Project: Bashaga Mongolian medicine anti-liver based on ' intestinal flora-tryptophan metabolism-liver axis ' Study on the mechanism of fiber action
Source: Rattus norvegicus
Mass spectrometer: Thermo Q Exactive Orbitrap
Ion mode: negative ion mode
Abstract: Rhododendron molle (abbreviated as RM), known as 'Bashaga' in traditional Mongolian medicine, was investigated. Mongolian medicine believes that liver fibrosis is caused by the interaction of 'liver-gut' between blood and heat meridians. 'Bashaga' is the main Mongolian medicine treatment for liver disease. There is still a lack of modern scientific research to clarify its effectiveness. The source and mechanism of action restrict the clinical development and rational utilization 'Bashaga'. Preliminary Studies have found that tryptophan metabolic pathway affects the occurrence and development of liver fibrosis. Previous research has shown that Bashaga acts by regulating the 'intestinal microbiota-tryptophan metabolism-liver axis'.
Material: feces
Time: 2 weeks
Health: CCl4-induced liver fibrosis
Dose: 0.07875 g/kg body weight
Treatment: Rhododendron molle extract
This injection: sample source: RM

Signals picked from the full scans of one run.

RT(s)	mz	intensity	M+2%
336	583.3850	7.8e4	-
336	365.2338	7.6e4	-
336	537.1810	7.0e4	-
338	410.2311	5.0e5	-
338	461.2917	4.9e5	-
338	265.1479	4.8e5	-
338	493.2942	4.5e5	-
338	459.3110	4.3e5	-
338	509.3115	4.2e5	-
338	873.5468	4.0e5	-
338	375.1845	4.0e5	-
338	491.3383	4.0e5	-
338	479.3381	3.9e5	-
338	461.3271	3.9e5	-
338	821.5338	3.8e5	-
338	121.0282	3.8e5	-
338	401.1998	3.6e5	-
338	309.1743	3.5e5	-
338	469.2958	3.4e5	-
338	545.2094	3.4e5	-
338	594.3082	3.3e5	-
338	507.3327	3.2e5	-
338	719.4131	3.2e5	-
338	495.3098	3.2e5	-
338	523.2730	3.2e5	-
338	555.3535	3.0e5	-
338	513.2889	2.8e5	-
338	841.6186	2.5e5	-
338	857.6131	2.3e5	-
338	535.2197	2.2e5	-
338	397.1693	1.7e5	-
338	655.4415	1.6e5	-
338	881.5073	1.5e5	-
338	483.2748	1.5e5	-
338	657.4572	1.5e5	-
338	109.3228	1.5e5	-
338	457.2807	1.5e5	-
338	553.3391	1.4e5	-
338	379.2493	1.4e5	-
338	557.3689	1.4e5	-
338	527.3041	1.2e5	-
338	439.1809	1.2e5	-
338	356.0470	1.0e5	-
338	188.8605	9.9e4	-
340	519.3328	5.6e5	-
340	160.0241	5.4e5	-
340	523.3070	4.3e5	-
340	897.5301	4.3e5	-
340	505.2652	4.2e5	-
340	423.1849	4.1e5	-
340	112.9843	3.9e5	-
340	531.2960	3.5e5	-
340	437.3308	3.4e5	-
340	337.2051	3.4e5	-
340	851.5518	3.3e5	-
340	935.5165	3.3e5	-
340	491.2104	3.1e5	-
340	547.2941	3.1e5	-
340	455.2802	3.1e5	-
340	103.3338	2.4e5	-
340	103.3320	2.4e5	-
340	339.1998	2.2e5	-
340	535.3646	2.0e5	-
340	429.2593	1.9e5	-
340	547.2069	1.7e5	-
340	564.3178	1.2e5	-
340	467.3014	1.2e5	-
340	483.2962	1.0e5	-
342	476.2629	5.1e5	-
342	491.3011	4.0e5	-
342	535.2733	3.6e5	-
342	224.8029	2.8e5	-
342	843.6326	2.4e5	-
342	311.1688	2.1e5	-
342	409.2595	1.2e5	-
342	544.2510	7.3e4	-
342	451.2409	6.8e4	-
342	549.2056	6.6e4	-
344	135.9698	5.1e5	-
344	313.2385	4.7e5	-
344	505.3538	3.8e5	-
344	554.2059	3.4e5	-
344	449.2428	3.2e5	-
344	136.8620	2.6e5	-
344	162.0186	1.5e5	-
344	262.7687	1.4e5	-
344	260.7720	9.9e4	-
346	622.2664	3.7e5	-
346	469.3288	3.3e5	-
346	534.3069	3.2e5	-
346	459.1790	2.7e5	-
346	478.3256	2.5e5	-
346	504.3415	1.6e5	-
346	660.3211	1.6e5	-
346	123.9007	1.0e5	-
349	633.3026	4.9e5	-
349	591.3177	2.3e5	-
349	585.4004	1.8e5	-
349	605.2765	1.5e5	-
349	355.2488	1.3e5	-
